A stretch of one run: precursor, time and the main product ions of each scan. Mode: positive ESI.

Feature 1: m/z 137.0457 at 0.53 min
105.0297 5
113.0357 8
121.0649 100
137.0477 61

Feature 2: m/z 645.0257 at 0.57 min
158.9131 76
187.9403 54
194.9438 48
207.9659 76
262.9745 52
284.0625 76
309.2082 63
337.9987 54
346.0876 61
370.0927 57
373.1000 76
443.0448 67
459.0476 61
479.0947 67
505.9603 72
509.7973 48
540.9892 100
556.0330 52
556.2360 48
561.9000 48
597.9869 48
643.2310 67

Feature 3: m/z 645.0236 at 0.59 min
228.1012 28
240.9642 46
262.1312 49
310.0325 28
316.8501 26
317.9843 38
357.2316 29
371.9708 28
409.2957 29
418.1161 38
433.2381 34
438.9471 52
442.8994 28
465.8887 39
477.6868 36
510.0689 31
516.8420 54
578.5754 69
595.1890 28
610.1469 70
629.2370 43
645.0155 100

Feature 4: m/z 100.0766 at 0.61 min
86.0042 17
91.5067 8
91.6707 4
100.0770 100

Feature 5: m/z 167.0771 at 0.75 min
84.9611 1
103.0552 3
107.0518 1
120.0816 100
121.0846 14
131.0515 3
143.9978 2
149.0605 5

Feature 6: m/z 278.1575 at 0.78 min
132.1045 5
140.1101 5
142.0254 4
161.0175 4
168.0684 7
168.1405 4
196.1311 10
204.1111 6
210.0597 5
214.1432 29
215.1473 4
216.1418 4
218.0273 5
232.1492 9
242.1398 11
243.1406 5
256.0471 5
260.0638 5
260.1505 100
261.0869 6
261.1527 11
268.7818 5

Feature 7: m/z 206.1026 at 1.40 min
87.0419 3
118.0672 10
127.0413 2
128.9510 3
130.0691 3
131.8564 2
132.0820 10
142.0677 5
143.0699 2
144.0807 10
146.0613 29
147.0596 6
155.0561 2
159.0104 4
159.0936 6
160.0887 2
161.0772 3
170.0608 3
188.0720 100
189.0809 9
206.1014 2

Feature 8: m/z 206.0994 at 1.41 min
115.0558 2
118.0629 10
119.0705 2
130.0666 2
132.0819 7
142.0689 4
143.0758 3
144.0826 10
146.0595 41
146.0875 2
147.0614 2
149.1360 2
159.0884 4
160.0921 2
166.0974 2
170.0615 2
172.0712 2
181.9530 1
188.0709 100
189.0728 6
195.0152 3
206.1004 2

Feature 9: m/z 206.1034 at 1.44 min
84.9643 1
116.0614 2
117.0587 1
118.0659 13
130.0658 2
132.0813 7
133.0808 1
142.0682 1
144.0819 12
145.0641 2
146.0611 32
147.0629 4
155.0590 1
159.0981 3
161.9829 1
168.9537 1
170.0615 5
179.9867 1
188.0719 100
188.1167 1
189.0722 8
190.9639 2

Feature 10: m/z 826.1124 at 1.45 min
159.0917 6
160.0746 7
188.0688 17
205.0997 31
206.1015 17
250.0644 6
329.9626 6
333.9474 11
415.9669 6
441.8707 8
458.0012 9
475.9878 6
486.2713 8
494.0092 11
540.0005 10
560.0826 6
594.0189 8
622.0228 100
622.1260 7
623.0317 21
659.0424 7
724.5994 10

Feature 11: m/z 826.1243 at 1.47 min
143.0533 8
144.0824 7
173.0862 6
188.0732 30
189.0737 10
205.0952 28
206.1054 17
206.9735 8
281.9144 9
289.9430 7
455.9852 8
476.9585 7
491.8208 7
540.0049 9
544.1474 7
622.0262 100
622.4275 7
623.0162 8
625.0244 7
636.8838 8
723.1137 7
810.7333 7

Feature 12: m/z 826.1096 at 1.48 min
146.0573 7
188.0786 14
189.0829 8
202.1431 5
205.1006 18
269.1423 6
287.9443 7
290.9274 5
426.0037 5
436.8524 5
455.9894 4
477.9773 5
540.0020 8
552.7765 7
622.0277 100
623.0189 16
623.8868 5
677.9847 4
679.9006 6
682.9634 5
690.9409 7
782.4717 5

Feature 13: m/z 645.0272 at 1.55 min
157.0516 63
300.8286 43
332.0998 61
338.9462 100
440.7614 63
442.9410 39
463.8237 53
548.4528 92
559.0166 49
578.1625 49
583.5140 49
588.7755 51
614.8918 39
620.8973 45
622.0511 84
638.9954 45
643.2483 80

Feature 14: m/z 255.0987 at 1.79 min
88.0464 2
89.0617 23
107.0720 3
116.0832 5
120.0835 12
122.0976 3
125.9888 2
133.0633 3
133.0872 13
134.0960 2
147.0897 3
151.0983 6
164.0721 6
191.0820 11
204.8917 2
207.1270 3
209.0956 5
219.2150 2
224.9337 2
237.0009 2
239.1488 100
240.1543 5

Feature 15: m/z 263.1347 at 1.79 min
86.0990 4
117.0349 4
127.0213 8
180.9942 5
183.9169 4
187.8848 8
192.9451 3
206.9411 6
223.8820 4
245.0993 6
249.0394 4
256.9520 3
258.8702 3
261.0875 8
261.1322 100
263.1331 37

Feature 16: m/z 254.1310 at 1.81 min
87.0444 7
89.0610 36
103.0405 9
120.0829 5
121.0836 8
131.0728 10
133.0564 4
133.0857 37
135.0279 4
151.0999 7
164.0730 15
177.1148 11
183.1107 5
191.0828 15
207.1225 8
208.1266 6
209.0905 5
211.1091 6
213.0147 4
235.1154 8
239.1124 4
239.1499 100

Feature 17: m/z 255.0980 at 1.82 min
89.0607 27
107.0691 2
112.0760 1
118.0658 2
120.0837 3
133.0863 34
134.0910 4
147.0952 3
151.0985 3
164.0727 6
170.1094 1
177.1109 8
178.1166 2
191.0856 4
192.1127 2
201.9267 1
209.0965 2
209.1237 3
221.1372 3
239.1148 3
239.1496 100
240.1526 12

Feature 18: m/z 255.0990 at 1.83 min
89.0600 24
120.0805 3
121.0834 1
133.0869 15
134.0930 1
145.0586 1
151.0963 4
164.0734 3
165.1021 1
177.1136 8
191.0856 4
192.1296 1
195.1256 2
207.1242 2
208.1290 1
209.0906 3
221.1346 2
237.0793 2
239.1498 100
240.1527 8
244.1627 1
255.0975 5

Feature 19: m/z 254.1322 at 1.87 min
87.0464 12
89.0601 46
90.0631 4
103.0409 38
119.0674 6
120.0684 4
121.0516 4
121.0869 16
131.0732 22
133.0878 62
147.0649 9
151.0984 12
164.0712 17
172.0787 5
183.9120 6
195.1192 8
202.0977 6
207.1244 21
208.1357 10
209.1081 5
235.1218 10
239.1517 100

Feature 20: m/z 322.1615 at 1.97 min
84.9599 8
159.0784 9
166.0869 8
171.1357 7
199.0413 7
201.0665 7
211.9822 7
217.1372 8
243.1225 14
246.0283 11
272.0079 6
276.0346 9
277.0980 17
281.0583 11
285.9005 8
290.0974 6
295.0199 7
296.7889 7
303.1415 100
304.1460 6
305.1555 11
315.0926 13

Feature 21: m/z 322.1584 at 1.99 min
109.1036 4
120.0782 4
129.1099 7
141.0683 6
178.0868 7
179.0054 5
179.0808 7
187.0456 6
207.0801 5
222.9590 4
244.0175 3
268.1097 6
272.0967 4
283.1210 4
298.8894 4
303.1433 100
303.2875 4
304.1432 17
304.9982 5
305.1553 8
316.9678 5
322.1606 22

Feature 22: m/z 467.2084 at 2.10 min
136.0792 8
164.0661 6
174.1329 6
193.0470 5
256.0614 7
273.0596 8
278.0520 5
279.1474 5
299.0815 6
305.1590 29
306.2039 5
316.1599 6
352.2170 8
363.6589 9
384.8170 7
405.2000 7
420.1534 7
423.0225 9
440.0236 5
441.7429 5
465.1369 5
467.2092 100

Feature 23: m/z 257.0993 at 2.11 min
86.9372 18
95.0260 10
133.0853 7
137.9726 8
159.0739 6
194.9426 6
210.0183 10
213.9252 6
217.1373 7
237.0348 9
239.1496 18
246.1247 6
249.1903 8
257.1008 100

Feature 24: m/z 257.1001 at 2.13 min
89.0617 5
120.9889 5
133.0839 11
136.0778 6
154.0434 5
165.8945 4
180.9826 6
181.0220 6
199.1129 5
221.1396 6
233.9585 7
235.0458 12
236.0635 8
238.0571 5
239.1483 5
250.9329 5
257.1017 100

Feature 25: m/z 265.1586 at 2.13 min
84.0477 8
86.0995 8
110.0739 12
114.1045 6
120.0818 100
151.1267 9
175.0761 8
181.0996 8
182.0850 8
191.9820 7
195.0700 10
205.0513 8
216.0529 9
239.0346 10
240.9354 9
247.2510 8
253.1653 6
257.2519 7

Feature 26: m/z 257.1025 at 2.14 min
84.0734 6
125.0279 10
197.0935 5
197.1169 8
198.8832 7
206.9122 9
218.0358 6
223.9152 4
229.0157 12
232.9341 5
239.1446 5
240.1533 8
248.0544 13
253.0095 5
257.1003 100

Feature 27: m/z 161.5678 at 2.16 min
78.9226 6
84.9619 11
100.0285 16
100.9902 28
104.0115 7
104.0313 19
114.9689 8
125.0262 8
126.0450 47
133.0213 7
137.0174 6
139.0542 100
139.9862 9
140.0546 10
142.9985 6
145.0156 22
145.8596 13
147.1182 8
148.0570 33
148.1716 6
149.0642 9

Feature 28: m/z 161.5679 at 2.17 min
86.0942 6
91.0250 8
100.9906 33
113.0367 23
117.0366 10
119.0019 12
119.9407 6
120.0761 8
120.9627 8
121.9708 8
124.9990 19
126.0430 38
132.9730 10
137.1639 16
138.9863 7
139.0516 100
143.0022 7
145.0195 74
148.0585 66
152.0556 9
155.0195 8

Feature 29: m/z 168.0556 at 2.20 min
89.0635 5
91.0248 9
102.9695 5
113.0364 5
114.9749 6
116.9604 5
117.0359 4
125.9866 16
126.0444 16
126.9707 8
135.0496 4
139.0337 4
139.0532 14
143.9990 6
148.0610 5
149.0252 4
151.0267 4
151.0988 4
155.0452 5
157.0788 4
164.0524 5
168.0553 100

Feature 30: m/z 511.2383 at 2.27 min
87.1013 2
134.0926 2
216.1366 2
244.1012 3
272.0810 2
292.8203 2
303.1927 2
305.1572 2
338.0667 2
349.1871 18
350.1904 3
398.3095 2
407.1669 2
409.0157 2
417.7383 2
422.9286 2
424.1162 2
499.6566 2
508.2467 3
509.1585 7
509.2839 4
511.2364 100

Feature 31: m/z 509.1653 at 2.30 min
126.0572 16
138.0840 11
143.0350 12
189.0135 20
227.1117 16
231.1051 12
273.0680 11
327.2048 26
349.1827 33
359.1422 14
366.8151 11
375.0133 14
382.0912 11
390.1373 11
415.1859 14
420.9199 15
435.0868 16
436.1978 14
453.7112 17
506.2153 12
507.1603 14
509.1664 100

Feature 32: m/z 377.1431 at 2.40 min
100.0781 5
112.8608 4
130.0647 3
141.0580 2
150.0159 3
154.0922 3
182.0408 3
183.0310 3
202.9165 2
213.1301 4
229.0827 3
240.7237 3
251.0751 2
259.0838 3
289.3137 3
317.1492 3
319.1396 29
320.1411 3
330.2140 4
331.0283 3
353.1900 3
377.1440 100

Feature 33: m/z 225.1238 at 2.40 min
84.0826 12
97.9732 13
120.0582 8
134.1028 11
136.0855 9
136.1143 30
137.1200 10
148.1008 9
152.0379 25
158.9660 8
160.0253 10
165.0602 9
167.1429 10
177.9828 8
180.1088 10
181.1365 16
182.1342 8
189.0959 8
202.9829 11
207.0613 9
207.1428 8
225.1248 100

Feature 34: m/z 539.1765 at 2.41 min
81.0344 6
128.0659 5
149.0744 6
188.0448 5
195.0623 5
197.0223 5
230.0207 5
265.1083 6
300.0859 7
334.1089 6
375.8851 5
419.2281 16
437.2341 5
459.1325 6
463.0986 5
490.9859 6
493.5757 6
507.4983 5
523.2436 5
530.3101 5
537.1562 5
539.1746 100

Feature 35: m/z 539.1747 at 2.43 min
130.0500 3
171.1413 4
223.1305 3
239.0848 8
265.1031 4
322.1670 4
329.0816 3
334.1064 3
368.1856 4
375.0832 3
375.2069 3
376.1149 4
419.2305 16
428.4256 6
438.2457 3
439.2039 3
442.0988 3
454.2126 4
459.0454 4
498.5186 4
536.3022 4
539.1747 100

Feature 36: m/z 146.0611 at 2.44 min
75.0261 6
97.0627 4
102.9714 3
104.0096 5
117.0593 3
118.0695 13
120.0464 4
122.0268 6
124.0182 4
126.9764 4
128.0509 28
129.0530 4
146.0605 100

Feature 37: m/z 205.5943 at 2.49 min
89.0611 7
106.0882 4
124.1503 4
124.9941 4
126.0463 13
128.9452 6
139.0544 21
143.0778 6
145.0182 12
147.0492 4
148.0587 20
161.0671 85
162.0683 6
163.0317 23
171.9724 5
177.0489 8
181.0343 5
183.0784 100
184.0864 4
189.0462 15
196.0889 4
201.9931 4

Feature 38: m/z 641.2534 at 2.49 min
87.0465 2
89.0606 16
133.0864 25
134.0892 2
150.0644 1
156.0119 11
157.0153 2
177.1139 7
178.1212 1
221.1379 3
265.1654 2
271.0332 15
273.0326 1
283.1759 3
327.2048 3
328.2095 2
353.2250 2
371.2292 100
372.2298 15
373.2382 2

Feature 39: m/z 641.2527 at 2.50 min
89.0606 22
90.0640 2
107.0779 1
133.0876 14
156.0122 11
157.0107 1
158.0071 1
177.1121 5
221.1375 4
239.1483 1
271.0302 12
272.0413 2
273.0370 1
283.1729 2
314.9954 1
327.2087 2
328.1979 1
339.1526 1
371.2273 100
372.2326 17
373.2295 3
595.2143 1

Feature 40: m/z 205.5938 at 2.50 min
124.9910 4
126.0446 13
131.9203 3
138.0464 4
139.0515 16
145.0173 13
148.0576 15
153.9782 7
156.0104 7
157.9852 5
161.0141 6
161.0658 82
162.8060 5
163.0289 22
175.0276 4
181.0376 5
183.0784 100
184.0796 3
189.0473 23
193.0394 4
194.0133 5
203.0210 4

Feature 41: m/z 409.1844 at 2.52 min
349.1825 12
350.1864 2
407.1894 100
409.1879 10

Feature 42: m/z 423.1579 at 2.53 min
142.0484 6
177.0318 4
195.0151 4
207.0480 7
231.1167 4
233.0688 8
243.8445 4
251.0839 13
260.7945 4
267.0934 4
305.1623 4
335.1569 4
342.9983 4
351.0180 4
363.0086 6
363.1595 25
365.1579 5
375.1482 4
379.3054 4
387.1626 6
421.1699 100
423.1572 78

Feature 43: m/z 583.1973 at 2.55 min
221.1255 5
241.9490 6
252.1069 6
264.9702 5
313.1718 5
350.0926 6
354.1683 6
355.1559 6
419.0923 6
463.2491 7
464.2478 7
468.9398 6
472.0474 7
484.4707 5
488.0331 6
510.9477 6
511.0053 7
531.5015 6
567.2371 8
581.2270 6
581.3115 6
583.2035 100

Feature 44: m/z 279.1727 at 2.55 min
84.0830 10
104.0569 9
111.0457 10
112.8745 8
113.0594 10
120.0829 100
130.0845 14
132.1056 10
137.0613 9
158.9864 12
183.0682 9
188.0456 12
211.0847 9
221.9886 10
223.0361 8
225.1114 11
232.0975 10
232.9753 11
241.0400 9
248.0744 10
255.0470 13
261.0757 11

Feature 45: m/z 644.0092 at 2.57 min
110.8427 8
135.0987 9
283.0028 7
325.1896 7
412.1683 7
434.1561 8
456.5058 8
481.2708 25
482.1552 8
482.2627 20
489.7333 7
490.2222 7
496.5981 8
577.0665 7
583.0596 9
597.5543 10
602.0261 9
625.2786 7
640.3068 7
641.0107 27
641.2460 12
644.0095 100

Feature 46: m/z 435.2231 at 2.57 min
118.0239 36
152.0765 27
165.0221 24
169.0957 26
188.0937 34
319.1254 30
330.0844 30
349.1827 48
355.1821 31
364.1810 31
372.2467 26
379.1907 31
381.0090 39
381.1457 28
386.2224 31
391.0016 30
410.9315 30
413.1460 27
415.2530 37
416.2530 27
433.0480 31
435.2200 100

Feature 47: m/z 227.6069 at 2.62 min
89.0575 6
112.9944 3
115.0557 3
126.0433 3
139.0542 23
145.0185 24
148.0562 11
152.0629 4
160.8957 3
161.0660 53
162.0672 5
163.0286 32
165.0031 3
174.0762 12
181.0409 15
181.9494 3
183.0789 67
189.0444 21
205.0926 100
207.0542 33
208.0532 4
225.0611 3

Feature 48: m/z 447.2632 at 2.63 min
87.0456 8
89.0610 29
103.0406 35
104.0440 4
131.0718 6
133.0863 40
134.0905 6
147.0649 6
163.0980 5
175.0959 3
177.1140 19
191.0926 9
207.1237 5
235.1184 8
383.2302 4
385.2120 4
393.2084 11
411.2213 5
429.2337 100
430.2379 19
431.2382 7
447.2602 9

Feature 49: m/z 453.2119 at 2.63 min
393.2108 15
394.2148 3
451.1303 1
451.2154 100
453.2120 14

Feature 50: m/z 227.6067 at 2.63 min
89.0598 6
117.0380 6
126.0449 4
139.0520 6
145.0194 13
152.0621 6
152.8232 6
153.1001 4
161.0141 4
161.0651 26
163.0291 8
183.0812 30
188.0154 4
189.0424 8
193.0157 4
196.0903 4
205.0491 4
205.0930 100
206.0930 5
207.0548 24
208.0596 8
226.1037 6

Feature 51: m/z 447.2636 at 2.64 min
87.0444 6
89.0606 20
103.0400 32
104.0438 3
133.0873 28
147.0664 10
163.0953 3
175.0955 4
177.1133 13
191.0914 8
207.1228 3
221.1395 6
235.1172 9
279.1418 3
341.1819 3
383.2286 6
393.2114 5
411.2266 4
429.2332 100
430.2381 27
431.2372 4
447.2635 12

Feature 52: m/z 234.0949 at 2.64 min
116.0583 9
125.0284 7
139.0505 15
146.0436 16
147.0154 10
147.0392 7
148.0488 8
160.0497 13
161.0672 56
163.0021 8
175.0233 8
177.0308 8
177.0640 7
183.0792 49
184.0829 10
186.0466 10
189.0418 8
205.0899 33
207.0514 13
212.0844 12
223.0266 10
234.0947 100

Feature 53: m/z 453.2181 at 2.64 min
393.2105 11
394.2115 1
451.2157 100
453.2155 9

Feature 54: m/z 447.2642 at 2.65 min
87.0450 7
89.0612 23
103.0397 22
103.0763 3
131.0723 5
133.0869 30
134.0884 3
147.0679 4
175.0983 3
177.1133 12
191.0889 7
207.1236 3
221.1405 4
235.1180 8
279.1405 3
383.2253 5
393.2104 7
411.2236 6
429.2325 100
430.2363 26
431.2474 4
447.2654 10

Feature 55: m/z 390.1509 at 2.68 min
89.0634 2
115.0897 2
148.0525 37
148.0875 4
149.0540 3
158.1051 2
160.0746 3
170.0401 2
176.0831 53
177.0864 8
268.1371 3
271.9379 2
283.1798 3
325.1638 2
354.8466 2
358.0157 2
360.0165 2
371.2306 7
373.1342 2
384.7897 3
388.1541 100
390.1528 61

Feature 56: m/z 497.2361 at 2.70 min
118.0629 1
156.0286 2
189.0543 2
223.0785 2
228.1408 1
249.0824 1
249.1210 1
261.2553 1
268.0974 1
305.1631 1
395.2935 1
399.1651 1
407.2048 2
417.1355 1
451.2166 1
462.2947 1
478.2892 1
480.2584 1
483.4539 1
495.0991 1
495.2410 75
497.2354 100

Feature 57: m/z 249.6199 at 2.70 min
89.0604 7
111.0855 3
124.9901 4
125.0392 4
139.0533 11
145.0186 25
148.0595 6
161.0652 25
163.0286 24
174.0715 7
181.0417 6
183.0779 18
189.0467 23
195.1403 4
196.0853 8
205.0929 33
207.0542 45
218.0988 4
225.0669 6
227.1046 100
228.1099 4
233.0707 23

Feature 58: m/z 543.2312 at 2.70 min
157.1331 3
163.0280 3
189.0488 5
207.0526 5
233.0702 7
251.0781 6
277.0992 9
280.0997 3
303.1089 6
347.1344 2
365.1604 4
393.0585 2
409.1663 3
410.1709 3
451.0121 3
453.1982 7
463.4396 3
497.2278 100
498.2290 20
540.2629 3
541.2824 14
543.2296 7

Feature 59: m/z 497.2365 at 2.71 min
197.1108 1
251.0775 1
275.1134 2
319.1293 2
365.0455 1
367.6613 1
407.1999 1
437.2382 6
438.2393 2
495.2410 100
497.2364 87

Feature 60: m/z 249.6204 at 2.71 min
89.0623 5
104.0559 4
139.0541 15
145.0181 17
148.0609 6
157.0494 5
161.0661 26
163.0307 27
181.0360 6
183.0789 33
184.0826 4
187.0299 4
189.0437 26
196.0828 13
205.0929 34
206.0992 4
207.0550 41
218.1008 10
225.0666 7
227.1048 100
231.0535 6
233.0710 46

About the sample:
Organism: Homo sapiens
Instrument: maXis
Study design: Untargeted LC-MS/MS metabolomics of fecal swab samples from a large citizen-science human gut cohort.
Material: feces
Extract: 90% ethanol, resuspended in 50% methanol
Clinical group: unhealthy (not otherwise specified)
Title: AmericanGut3K dataset
Tags: Fecal
